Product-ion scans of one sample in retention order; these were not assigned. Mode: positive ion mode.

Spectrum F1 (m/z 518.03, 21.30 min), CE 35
338.061 : 1.000
499.662 : 0.857
375.932 : 0.682
500.470 : 0.278
509.382 : 0.079
482.221 : 0.058
469.320 : 0.058
481.362 : 0.053
402.162 : 0.052
340.152 : 0.043
315.830 : 0.039
255.873 : 0.032
396.277 : 0.024
427.046 : 0.022
317.166 : 0.022
250.250 : 0.021

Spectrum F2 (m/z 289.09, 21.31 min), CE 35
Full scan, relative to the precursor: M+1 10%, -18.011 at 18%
271.055 : 1.000
126.881 : 0.477
252.965 : 0.408
280.036 : 0.386
208.089 : 0.100
169.102 : 0.090
229.117 : 0.083
162.946 : 0.076
222.924 : 0.074
144.882 : 0.071
243.028 : 0.070
180.908 : 0.067
211.090 : 0.065
241.119 : 0.063
198.935 : 0.063
261.137 : 0.062
200.233 : 0.062
234.929 : 0.055
116.915 : 0.048
111.057 : 0.042
224.857 : 0.038
247.096 : 0.032
171.113 : 0.027
217.018 : 0.027
162.033 : 0.026
206.884 : 0.024
178.886 : 0.021
177.101 : 0.021

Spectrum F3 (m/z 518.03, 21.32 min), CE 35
499.698 : 1.000
338.152 : 0.798
375.963 : 0.465
357.885 : 0.197
500.440 : 0.173
482.520 : 0.119
501.124 : 0.097
470.027 : 0.062
322.947 : 0.040
301.145 : 0.040
315.381 : 0.023

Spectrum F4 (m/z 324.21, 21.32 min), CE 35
268.159 : 1.000
306.084 : 0.069
212.056 : 0.051
306.963 : 0.029
288.181 : 0.029
271.055 : 0.027
289.091 : 0.025

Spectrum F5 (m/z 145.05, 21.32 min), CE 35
126.907 : 1.000
98.856 : 0.201
84.986 : 0.043
96.921 : 0.025
108.939 : 0.022

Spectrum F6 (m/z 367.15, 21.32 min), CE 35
204.974 : 1.000
349.039 : 0.723
247.015 : 0.395
331.133 : 0.201
188.105 : 0.163
350.146 : 0.129
229.182 : 0.117
313.311 : 0.106
306.954 : 0.074
271.182 : 0.055
332.281 : 0.053
283.083 : 0.046
357.805 : 0.045
296.177 : 0.041
277.128 : 0.039
254.141 : 0.038
230.156 : 0.032
258.326 : 0.030
276.147 : 0.029
202.154 : 0.028
301.090 : 0.027
322.274 : 0.026

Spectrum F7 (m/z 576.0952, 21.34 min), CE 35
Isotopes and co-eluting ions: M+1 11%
536.060 : 1.000
512.609 : 0.549
396.142 : 0.514
456.193 : 0.475
414.259 : 0.268
486.412 : 0.250
485.760 : 0.235
413.506 : 0.223
557.528 : 0.169
533.094 : 0.153
558.229 : 0.135
324.050 : 0.091

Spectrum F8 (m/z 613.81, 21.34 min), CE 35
596.423 : 1.000
595.212 : 0.618
593.124 : 0.464
471.517 : 0.404
532.088 : 0.394
452.497 : 0.327
315.176 : 0.302
578.462 : 0.287
306.963 : 0.266
344.177 : 0.254
428.739 : 0.251
570.094 : 0.246
398.999 : 0.236
523.971 : 0.224
541.689 : 0.215
484.397 : 0.207
559.332 : 0.200
577.425 : 0.198
472.180 : 0.154
434.335 : 0.152
344.821 : 0.147
346.150 : 0.147
542.595 : 0.147
324.995 : 0.142
551.423 : 0.137
408.496 : 0.137
264.020 : 0.121
505.219 : 0.115

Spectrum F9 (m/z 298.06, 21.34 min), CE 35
289.031 : 1.000
207.980 : 0.526
279.983 : 0.358
162.882 : 0.092
184.090 : 0.061
144.978 : 0.060
198.963 : 0.059
154.926 : 0.027

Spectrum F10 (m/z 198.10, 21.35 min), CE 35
179.923 : 1.000
162.859 : 0.229
180.926 : 0.051
97.029 : 0.026

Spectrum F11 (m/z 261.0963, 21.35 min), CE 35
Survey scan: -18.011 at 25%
243.041 : 1.000
225.143 : 0.172
207.026 : 0.070
183.184 : 0.067
215.073 : 0.065
230.843 : 0.051
218.814 : 0.040
233.108 : 0.023
144.066 : 0.023
219.805 : 0.020

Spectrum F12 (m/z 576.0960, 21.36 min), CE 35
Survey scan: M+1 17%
486.229 : 1.000
558.016 : 0.623
456.090 : 0.410
485.552 : 0.255
396.391 : 0.239
529.613 : 0.133
363.401 : 0.126
508.508 : 0.121
463.300 : 0.118
472.367 : 0.117
414.208 : 0.116
433.909 : 0.114
323.860 : 0.104
443.092 : 0.079
277.279 : 0.077
275.862 : 0.074
378.147 : 0.070
528.105 : 0.059
546.903 : 0.056
537.751 : 0.055
540.446 : 0.049
467.958 : 0.047
503.135 : 0.047
513.478 : 0.043
498.227 : 0.033
521.609 : 0.033
359.861 : 0.028
473.287 : 0.020

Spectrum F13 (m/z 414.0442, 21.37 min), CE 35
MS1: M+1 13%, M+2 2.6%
325.060 : 1.000
324.031 : 0.279
396.846 : 0.253
294.975 : 0.124
354.994 : 0.072
294.022 : 0.062
385.195 : 0.030
379.167 : 0.027
307.201 : 0.025

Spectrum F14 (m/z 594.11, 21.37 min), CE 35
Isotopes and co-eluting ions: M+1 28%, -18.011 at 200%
576.391 : 1.000
575.222 : 0.353
523.189 : 0.323
567.411 : 0.256
431.670 : 0.146
485.813 : 0.133
539.014 : 0.114
522.309 : 0.112
479.084 : 0.111
509.907 : 0.080
562.872 : 0.079
434.198 : 0.072
432.505 : 0.064
546.013 : 0.056
358.409 : 0.048
468.116 : 0.044
364.968 : 0.044
399.103 : 0.041
526.036 : 0.037

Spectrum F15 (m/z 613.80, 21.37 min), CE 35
532.161 : 1.000
493.420 : 0.823
525.233 : 0.811
595.129 : 0.756
330.726 : 0.709
523.380 : 0.625
433.456 : 0.613
550.648 : 0.592
488.014 : 0.462
577.246 : 0.415
450.089 : 0.398
355.104 : 0.396
470.873 : 0.330
529.924 : 0.291
482.191 : 0.289
514.951 : 0.269
494.578 : 0.217
506.032 : 0.164
435.114 : 0.147
442.152 : 0.112
244.260 : 0.107
452.234 : 0.089

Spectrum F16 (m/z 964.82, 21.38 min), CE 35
622.439 : 1.000
766.392 : 0.377
565.197 : 0.150

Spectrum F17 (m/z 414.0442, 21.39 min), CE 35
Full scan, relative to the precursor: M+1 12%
324.015 : 1.000
294.113 : 0.156
395.841 : 0.145
377.875 : 0.021

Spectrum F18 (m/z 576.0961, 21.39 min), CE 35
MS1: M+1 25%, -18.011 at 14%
486.266 : 1.000
396.009 : 0.810
557.867 : 0.681
485.519 : 0.418
558.513 : 0.326
564.015 : 0.300
394.379 : 0.285
413.989 : 0.285
494.529 : 0.241
566.357 : 0.239
371.297 : 0.142
456.203 : 0.141
541.351 : 0.126
521.348 : 0.123
450.106 : 0.109
522.467 : 0.086
531.415 : 0.083
324.096 : 0.080
438.383 : 0.079
254.277 : 0.063
318.187 : 0.050
479.445 : 0.040

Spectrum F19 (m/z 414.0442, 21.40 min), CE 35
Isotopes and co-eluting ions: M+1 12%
325.153 : 1.000
397.142 : 0.358
396.153 : 0.161
295.159 : 0.134
355.126 : 0.074
293.851 : 0.068
385.071 : 0.058
403.882 : 0.040
398.178 : 0.034
302.110 : 0.030
253.085 : 0.028
236.169 : 0.027
378.880 : 0.022
307.264 : 0.022

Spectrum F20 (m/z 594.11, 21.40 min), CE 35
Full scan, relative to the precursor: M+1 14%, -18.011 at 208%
576.296 : 1.000
575.512 : 0.568
512.712 : 0.443
431.240 : 0.283
536.952 : 0.259
461.288 : 0.210
528.794 : 0.193
540.467 : 0.165
313.781 : 0.157
504.291 : 0.135
446.412 : 0.114
557.539 : 0.099
545.228 : 0.093
396.752 : 0.084
473.411 : 0.081
585.476 : 0.070
462.169 : 0.045
350.272 : 0.030

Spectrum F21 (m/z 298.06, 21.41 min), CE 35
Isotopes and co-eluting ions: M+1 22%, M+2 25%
288.925 : 1.000
207.833 : 0.701
280.102 : 0.406
184.097 : 0.130
162.865 : 0.098
199.119 : 0.074
261.976 : 0.049
144.982 : 0.045
166.087 : 0.039
279.154 : 0.036
244.163 : 0.031
206.097 : 0.028
135.986 : 0.028

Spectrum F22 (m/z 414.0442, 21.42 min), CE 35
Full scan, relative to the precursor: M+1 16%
323.993 : 1.000
396.067 : 0.193
294.095 : 0.122
395.403 : 0.041
405.237 : 0.031
378.140 : 0.026

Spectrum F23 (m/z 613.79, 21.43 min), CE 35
443.259 : 1.000
595.085 : 0.976
541.263 : 0.890
533.159 : 0.689
434.416 : 0.599
269.126 : 0.511
496.306 : 0.359
596.244 : 0.303

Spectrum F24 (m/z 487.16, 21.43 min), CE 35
325.234 : 1.000
468.723 : 0.983
469.392 : 0.811
397.011 : 0.727
277.249 : 0.431
306.837 : 0.378
440.996 : 0.262
366.916 : 0.255
451.032 : 0.232
229.024 : 0.232
439.143 : 0.204
306.160 : 0.198
477.853 : 0.189
199.195 : 0.182
271.169 : 0.163
423.349 : 0.147
289.751 : 0.115
315.896 : 0.114
354.387 : 0.105
379.037 : 0.101
438.180 : 0.086
358.305 : 0.085
443.056 : 0.082
380.135 : 0.082
412.253 : 0.079
330.381 : 0.076
396.243 : 0.074
365.186 : 0.074

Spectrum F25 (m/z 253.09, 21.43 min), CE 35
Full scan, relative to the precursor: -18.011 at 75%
234.912 : 1.000
217.006 : 0.549
206.974 : 0.200
199.001 : 0.183
188.953 : 0.127
186.916 : 0.091
225.083 : 0.069
211.135 : 0.068
96.907 : 0.048
162.978 : 0.043
171.202 : 0.040
127.006 : 0.040
223.113 : 0.039
168.921 : 0.027
139.058 : 0.025
151.191 : 0.024
193.039 : 0.024
181.050 : 0.022
205.238 : 0.021

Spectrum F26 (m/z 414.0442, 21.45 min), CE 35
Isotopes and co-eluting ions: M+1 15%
324.066 : 1.000
396.203 : 0.183
294.074 : 0.159
352.279 : 0.034
360.110 : 0.022
384.382 : 0.021

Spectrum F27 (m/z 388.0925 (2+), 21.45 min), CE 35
298.031 : 1.000
379.039 : 0.238
370.153 : 0.154
352.194 : 0.083
369.447 : 0.067
484.301 : 0.051
274.006 : 0.046
357.938 : 0.041
327.747 : 0.036
289.130 : 0.034
360.424 : 0.030
244.407 : 0.026
346.391 : 0.026
304.871 : 0.025
342.959 : 0.024

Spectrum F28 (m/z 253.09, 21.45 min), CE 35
234.971 : 1.000
216.943 : 0.394
198.851 : 0.292
206.987 : 0.202
191.039 : 0.131
225.123 : 0.116
189.075 : 0.101
192.992 : 0.075
163.093 : 0.067
204.843 : 0.065
139.068 : 0.048
96.918 : 0.047
196.978 : 0.042
144.970 : 0.038
150.950 : 0.033
235.891 : 0.032
106.887 : 0.032
233.864 : 0.031
175.156 : 0.026

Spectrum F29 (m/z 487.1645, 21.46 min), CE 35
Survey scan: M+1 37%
325.056 : 1.000
469.108 : 0.356
397.119 : 0.251
396.350 : 0.151
355.393 : 0.128
468.160 : 0.128
181.959 : 0.109
199.193 : 0.109
288.788 : 0.098
271.153 : 0.088
141.159 : 0.087
405.318 : 0.078
433.152 : 0.077
366.932 : 0.065
378.925 : 0.059
262.218 : 0.054
306.235 : 0.051
451.377 : 0.048
359.098 : 0.048
477.749 : 0.046
372.085 : 0.044
414.926 : 0.037
259.001 : 0.034
442.210 : 0.030
439.990 : 0.021
434.116 : 0.021

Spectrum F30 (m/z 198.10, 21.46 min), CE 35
179.963 : 1.000
180.958 : 0.078
97.000 : 0.041
169.947 : 0.026
83.024 : 0.023

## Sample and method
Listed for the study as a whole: food metagenome, blank sample
Instrument: LTQ-FT (Thermo Fisher Scientific)
Sample: food: Honey; organism: food metagenome
Project: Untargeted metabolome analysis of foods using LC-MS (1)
